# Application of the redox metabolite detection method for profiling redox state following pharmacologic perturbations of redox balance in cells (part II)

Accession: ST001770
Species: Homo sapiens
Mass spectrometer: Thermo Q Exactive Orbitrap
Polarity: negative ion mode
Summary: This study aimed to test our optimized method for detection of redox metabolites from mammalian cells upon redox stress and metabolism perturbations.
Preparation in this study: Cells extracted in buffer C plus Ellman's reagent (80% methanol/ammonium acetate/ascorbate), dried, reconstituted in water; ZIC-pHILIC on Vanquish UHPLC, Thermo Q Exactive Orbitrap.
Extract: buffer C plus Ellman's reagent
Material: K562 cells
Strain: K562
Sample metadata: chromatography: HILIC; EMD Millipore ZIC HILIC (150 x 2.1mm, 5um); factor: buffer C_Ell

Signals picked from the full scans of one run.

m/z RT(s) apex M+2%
143.108 934 4.9e5 -
73.030 936 2.4e5 -
128.035 942 6.3e5 -
444.949 947 2.8e5 12
94.981 949 8.6e5 -
78.959 949 1.1e5 -
214.000 949 7.1e4 -
128.035 951 7.6e5 -
143.108 951 4.5e5 -
245.954 951 1.2e5 -
90.971 960 3.3e5 -
94.981 962 8.4e5 -
76.970 962 1.0e5 -
141.002 964 8.7e4 -
115.076 966 2.6e5 -
89.024 971 2.5e5 -
96.970 975 4.4e5 -
94.993 975 3.1e5 -
156.943 975 2.9e5 -
122.968 975 2.2e5 -
176.942 977 7.9e4 -
143.108 980 4.8e5 -
128.035 984 6.7e5 -
78.959 988 1.2e5 -
121.030 990 4.9e5 -
128.035 993 6.8e5 -
115.077 995 2.7e5 -
143.108 999 4.6e5 -
166.055 999 4.0e5 -
94.981 1004 7.9e5 -
112.988 1006 6.0e4 -
94.993 1010 3.4e5 -
90.971 1015 3.2e5 -
80.965 1015 1.9e5 -
121.030 1017 4.9e5 -
115.077 1019 2.6e5 -
154.960 1021 8.3e4 -
128.035 1026 7.1e5 -
143.108 1028 4.6e5 -
96.970 1028 3.9e5 -
129.092 1028 1.2e5 -
90.971 1030 3.3e5 -
94.981 1032 8.2e5 -
328.926 1032 6.3e4 -
121.030 1034 5.3e5 -
74.994 1034 6.5e4 -
250.948 1036 1.3e5 -
143.108 1045 4.4e5 -
115.076 1045 2.7e5 -
94.993 1047 4.1e5 -
129.092 1047 1.2e5 -
121.030 1050 4.6e5 -
94.981 1052 7.4e5 -
172.971 1054 1.3e5 -
100.986 1056 2.8e5 -
75.009 1058 1.5e5 -
254.919 1058 1.1e5 -
194.953 1058 9.6e4 -
128.035 1061 6.0e5 -
91.022 1063 7.0e5 -
94.981 1069 7.7e5 -
335.017 1069 7.4e4 -
94.993 1072 4.6e5 -
134.986 1072 7.7e4 -
395.969 1073 1.2e5 -
396.961 1074 6.5e4 -
394.966 1076 7.7e5 -
100.986 1076 2.9e5 -
306.986 1076 5.7e4 -
115.077 1078 2.8e5 -
91.022 1080 7.3e5 -
128.035 1080 7.1e5 -
129.019 1082 2.1e5 -
112.052 1082 1.4e5 -
180.958 1089 8.1e4 -
91.022 1093 7.6e5 -
128.035 1093 5.6e5 -
94.993 1093 4.4e5 -
90.971 1093 2.8e5 -
222.915 1096 2.2e5 -
140.966 1098 5.8e4 -
234.945 1099 5.7e4 -
128.035 1100 7.1e5 -
156.909 1102 1.5e5 -
122.968 1107 3.9e5 -
94.993 1111 4.4e5 -
328.880 1112 1.2e5 -
262.908 1112 1.2e5 -
264.908 1112 1.0e5 -
394.852 1113 1.0e5 -
246.930 1113 6.7e4 -
434.844 1114 7.9e4 -
304.901 1114 6.7e4 -
121.030 1115 3.3e5 -
291.895 1115 9.4e4 -
500.816 1115 5.5e4 -
370.874 1116 8.5e4 -
438.866 1116 6.3e4 -
120.972 1117 2.1e5 -
87.045 1117 1.5e5 -
